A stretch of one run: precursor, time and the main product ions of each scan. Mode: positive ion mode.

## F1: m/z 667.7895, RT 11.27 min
337.106 41
667.790 999

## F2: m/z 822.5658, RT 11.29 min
764.194 82
764.519 135
764.860 100
765.191 73
765.869 17
822.566 999

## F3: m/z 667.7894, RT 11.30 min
664.436 27
665.534 28
667.789 999

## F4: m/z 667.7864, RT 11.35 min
80.952 14
311.299 12
667.788 999

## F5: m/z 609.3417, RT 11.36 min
132.992 93
262.255 111
263.254 56
607.321 295
609.340 999

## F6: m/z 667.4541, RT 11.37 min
311.296 10
667.453 999

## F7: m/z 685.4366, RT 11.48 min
667.790 7
685.436 999

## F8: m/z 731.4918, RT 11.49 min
69.047 49
686.445 353
687.443 999
688.446 247

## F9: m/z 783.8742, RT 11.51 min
216.927 92
764.194 278
764.525 350
764.862 123
765.193 101
765.537 53
781.193 83
781.625 74
782.180 47
783.869 999

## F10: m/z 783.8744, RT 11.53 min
764.192 368
764.530 400
764.859 301
765.195 152
765.513 53
781.190 87
782.182 105
783.872 999

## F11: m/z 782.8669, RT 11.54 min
80.950 127
158.966 158
216.925 165
226.953 153
686.477 170
764.183 804
764.526 642
764.861 309
765.186 257
781.185 414
782.866 999

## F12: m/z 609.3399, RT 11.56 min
129.990 45
135.005 63
200.953 50
270.981 54
607.325 368
609.340 999

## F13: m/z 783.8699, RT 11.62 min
158.960 19
216.924 44
226.954 64
764.192 129
764.525 83
764.865 65
765.196 19
778.161 20
781.181 36
782.187 35
783.871 999

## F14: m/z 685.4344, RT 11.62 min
615.491 240
685.439 999

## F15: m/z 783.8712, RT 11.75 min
158.965 20
216.925 18
226.954 32
764.528 24
764.853 12
765.194 9
770.162 8
781.177 14
782.188 13
783.871 999

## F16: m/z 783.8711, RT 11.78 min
64.980 8
216.926 16
226.955 18
270.979 11
352.894 7
467.809 9
764.189 9
764.522 8
781.214 7
782.181 17
783.871 999

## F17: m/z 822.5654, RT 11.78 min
90.979 35
158.965 13
216.925 22
226.952 26
265.960 15
352.896 13
822.567 999

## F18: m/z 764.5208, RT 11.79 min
135.005 66
158.966 67
226.951 215
265.962 50
304.975 49
764.522 999

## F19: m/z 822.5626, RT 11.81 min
158.966 33
216.924 19
226.953 40
243.944 14
687.129 12
822.566 999

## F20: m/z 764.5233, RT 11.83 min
108.089 45
129.990 42
158.963 52
216.924 57
226.953 102
233.076 52
265.963 49
629.453 73
764.526 999

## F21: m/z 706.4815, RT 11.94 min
90.977 49
132.990 44
158.966 52
200.953 90
226.955 177
265.965 63
365.142 110
686.794 103
687.803 44
706.483 999

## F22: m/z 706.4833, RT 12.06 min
80.953 18
90.977 26
158.966 39
200.958 26
216.927 52
218.920 21
226.955 38
266.855 18
706.484 999

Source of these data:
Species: Homo sapiens
MS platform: maXis
Method: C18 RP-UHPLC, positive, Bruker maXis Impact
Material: vaginal swab
Treatment: after probiotic supplement
Clinical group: pregnant
Title: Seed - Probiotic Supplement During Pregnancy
